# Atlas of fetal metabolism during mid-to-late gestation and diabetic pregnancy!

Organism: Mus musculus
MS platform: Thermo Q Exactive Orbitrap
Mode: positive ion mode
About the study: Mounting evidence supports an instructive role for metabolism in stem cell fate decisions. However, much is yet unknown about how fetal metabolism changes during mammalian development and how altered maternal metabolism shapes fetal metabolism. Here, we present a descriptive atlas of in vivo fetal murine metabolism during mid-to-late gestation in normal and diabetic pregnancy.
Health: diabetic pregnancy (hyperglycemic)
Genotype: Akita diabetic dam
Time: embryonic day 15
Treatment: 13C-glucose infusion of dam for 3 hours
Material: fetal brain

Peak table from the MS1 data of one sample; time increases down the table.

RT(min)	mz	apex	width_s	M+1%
6.85	121.062	1.5e5	19	-
6.85	120.029	1.2e5	22	-
6.85	162.075	1.0e5	41	-
6.85	279.046	1.0e5	12	-
6.85	228.107	1.0e5	28	-
6.85	401.212	9.6e4	19	-
6.85	148.060	8.4e4	25	-
6.85	120.058	8.3e4	22	-
6.85	186.106	5.7e4	28	-
6.85	302.133	5.2e4	15	-
6.85	231.096	4.5e4	25	-
6.85	300.127	4.0e4	15	-
6.85	232.042	3.7e4	29	-
6.85	373.206	3.3e4	19	-
6.85	502.273	3.1e4	15	-
6.85	246.132	2.4e4	32	-
6.85	128.070	2.3e4	32	-
6.85	194.065	2.3e4	16	-
6.91	269.132	2.2e5	16	-
6.91	360.148	2.0e5	16	-
6.91	212.129	1.8e5	28	10
6.91	271.139	7.9e4	9	-
6.91	146.165	5.7e4	35	-
6.91	210.096	4.0e4	35	-
6.91	223.091	3.0e4	12	-
6.96	620.121	2.1e5	12	-
6.96	219.133	1.8e5	18	-
6.96	745.134	1.5e5	12	-
6.96	773.073	1.5e5	12	-
6.96	223.080	1.4e5	18	-
6.96	523.045	1.4e5	24	-
6.96	398.031	1.2e5	24	-
6.96	104.106	8.9e4	15	-
6.96	188.102	7.1e4	15	-
6.96	144.982	6.5e4	24	-
6.96	233.112	6.1e4	19	-
6.96	308.089	3.8e4	32	-
7.01	174.087	2.1e5	18	-
7.01	284.078	1.9e5	18	-
7.01	258.054	1.9e5	21	-
7.01	258.167	1.2e5	21	-
7.01	385.152	5.6e4	15	-
7.06	361.086	2.1e5	12	-
7.06	126.030	2.0e5	18	-
7.06	469.195	1.3e5	15	-
7.06	71.073	9.5e4	12	-
7.06	86.060	9.0e4	47	-
7.06	114.055	7.1e4	15	-
7.11	515.210	1.9e5	12	-
7.11	98.983	1.6e5	18	-
7.11	251.079	1.4e5	17	-
7.11	261.603	1.4e5	12	-
7.11	315.147	1.3e5	24	-
7.11	257.780	1.2e5	12	-
7.11	86.096	1.2e5	17	-
7.16	508.136	2.2e5	17	-
7.16	633.151	1.8e5	14	-
7.16	751.089	1.5e5	12	-
7.16	110.007	1.3e5	14	-
7.16	258.441	1.2e5	12	-
7.16	507.106	1.2e5	12	-
7.16	273.017	7.3e4	21	-
7.20	126.012	1.8e5	17	-
7.20	592.106	1.5e5	12	-
7.20	468.107	1.5e5	12	-
7.20	252.033	1.4e5	21	-
7.20	340.082	1.4e5	21	-
7.25	90.064	1.7e5	27	-
7.25	90.058	1.0e5	39	-
7.30	90.046	2.1e5	24	-
7.30	263.097	1.5e5	15	-
7.30	257.090	1.3e5	21	-
7.35	249.154	1.2e5	27	-
7.35	647.131	1.2e5	12	-
7.35	90.046	1.0e5	24	-
7.35	115.050	1.0e5	24	-
7.40	91.286	1.6e5	33	-
7.40	272.078	1.5e5	30	-
7.40	325.152	1.1e5	18	-
7.46	123.055	2.2e5	18	-
7.46	361.163	2.1e5	21	-
7.46	73.790	9.9e4	15	-
7.51	101.071	2.0e5	21	-
7.51	238.091	1.8e5	25	-
7.51	189.122	1.5e5	12	-
7.51	169.057	1.5e5	12	-
7.51	378.113	1.3e5	18	-
7.56	413.087	1.9e5	15	-
7.56	377.120	1.4e5	12	-
7.56	171.076	1.0e5	21	-
7.56	268.101	8.1e4	15	-
7.56	296.115	7.0e4	18	-
7.61	220.080	1.3e5	21	-
7.66	160.107	1.3e5	15	-
7.66	273.073	1.0e5	15	-
7.66	295.112	9.3e4	15	-
7.66	219.096	8.8e4	12	-
7.71	310.055	1.1e5	21	-
7.71	293.090	1.1e5	21	-
7.71	98.982	8.7e4	24	-
